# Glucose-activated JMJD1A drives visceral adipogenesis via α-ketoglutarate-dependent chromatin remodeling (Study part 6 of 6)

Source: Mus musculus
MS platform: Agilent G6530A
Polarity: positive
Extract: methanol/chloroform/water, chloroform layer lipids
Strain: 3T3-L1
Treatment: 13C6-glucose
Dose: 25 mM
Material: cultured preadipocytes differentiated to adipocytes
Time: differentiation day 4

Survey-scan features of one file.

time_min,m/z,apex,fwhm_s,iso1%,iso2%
8.50,587.526,2.6e2,7,-,-
8.51,383.398,7.5e2,5,29,-
8.51,808.521,2.5e2,4,-,-
8.52,776.576,5.2e2,6,36,-
8.52,387.277,5.1e2,11,-,-
8.52,321.314,3.1e2,3,-,-
8.52,255.233,2.6e2,4,-,-
8.53,661.527,1.0e3,5,40,24
8.53,350.340,7.3e2,5,-,-
8.53,764.526,4.8e2,12,48,-
8.53,111.088,4.3e2,8,-,-
8.53,606.526,4.0e2,10,-,-
8.53,608.532,3.2e2,5,-,-
8.53,163.135,3.1e2,8,-,-
8.53,199.170,3.0e2,36,-,-
8.53,700.501,2.8e2,3,-,-
8.54,603.515,8.2e2,8,-,-
8.54,862.540,4.0e2,9,46,-
8.54,248.164,3.7e2,13,-,-
8.54,536.443,3.4e2,7,-,-
8.54,784.511,3.1e2,7,53,-
8.54,800.573,2.9e2,5,-,-
8.54,437.346,2.9e2,5,-,-
8.54,473.312,2.7e2,4,-,-
8.54,313.330,2.7e2,6,-,-
8.54,564.433,2.6e2,7,-,-
8.55,366.368,4.7e2,7,-,-
8.55,185.115,2.9e2,18,-,-
8.56,566.456,1.1e3,5,40,-
8.56,604.517,5.9e2,4,-,-
8.56,107.070,2.8e2,8,-,-
8.57,649.515,9.4e2,8,37,-
8.57,411.346,6.0e2,5,-,-
8.57,567.511,6.0e2,8,-,-
8.57,564.509,4.7e2,6,-,-
8.57,798.561,4.2e2,7,-,-
8.57,808.514,3.8e2,7,-,-
8.57,255.228,3.6e2,3,-,-
8.57,567.450,3.4e2,7,-,-
8.57,775.540,3.4e2,18,-,-
8.57,609.535,2.6e2,8,-,-
8.59,604.525,7.4e2,11,-,-
8.59,372.256,7.3e2,42,-,-
8.59,566.509,5.7e2,7,-,-
8.59,664.487,5.2e2,13,55,-
8.59,565.510,4.2e2,11,-,-
8.59,714.528,3.9e2,3,-,-
8.59,570.523,2.8e2,8,-,-
8.59,111.117,2.8e2,18,-,-
8.59,101.066,2.7e2,8,-,-
8.59,115.077,2.5e2,11,-,-
8.59,588.509,2.5e2,7,-,-
8.60,269.215,5.5e2,6,-,-
8.60,715.534,3.5e2,6,-,-
8.60,569.523,3.3e2,8,-,-
8.60,413.363,2.8e2,4,-,-
8.61,888.556,6.7e2,7,51,35
8.61,174.129,5.2e2,15,-,-
8.61,822.539,5.0e2,5,56,-
8.61,713.535,4.6e2,6,-,-
8.61,756.534,3.6e2,20,-,-
8.61,209.202,3.4e2,19,-,-
8.61,183.086,3.1e2,9,-,-
8.62,313.272,8.1e2,7,35,-
8.62,822.531,5.2e2,7,53,-
8.62,401.289,4.2e2,34,-,-
8.62,678.488,4.1e2,4,-,-
8.62,568.516,3.8e2,6,-,-
8.62,207.161,3.3e2,14,-,-
8.62,188.131,2.9e2,11,-,-
8.63,749.515,1.1e3,11,-,-
8.63,750.529,8.9e2,8,61,-
8.63,728.603,2.9e2,9,-,-
8.63,448.288,2.7e2,12,-,-
8.64,420.315,4.1e2,6,-,-
8.64,122.094,3.8e2,9,-,-
8.64,111.092,3.8e2,7,-,-
8.64,786.536,3.8e2,4,-,-
8.64,441.357,3.6e2,8,-,-
8.64,248.168,3.6e2,6,-,-
8.64,924.011,3.0e2,106,-,-
8.65,652.534,5.4e2,8,-,-
8.65,300.285,3.5e2,5,-,-
8.65,595.530,3.3e2,6,-,-
8.65,437.354,3.0e2,7,-,-
8.66,834.526,6.5e2,9,-,-
8.66,116.109,3.2e2,8,-,-
8.66,308.294,2.6e2,8,-,-
8.66,112.079,2.6e2,12,-,-
8.67,592.526,8.8e2,9,52,-
8.67,414.302,6.6e2,40,-,-
8.67,311.312,3.8e2,38,-,-
8.67,849.544,3.5e2,7,-,-
8.67,848.546,2.8e2,8,-,-
8.69,651.532,9.9e2,8,-,-
8.69,774.531,6.8e2,17,-,-
8.69,786.527,4.8e2,13,-,-
8.69,594.533,3.7e2,5,53,61
8.69,861.547,2.9e2,7,-,-
8.69,225.131,2.6e2,6,-,-
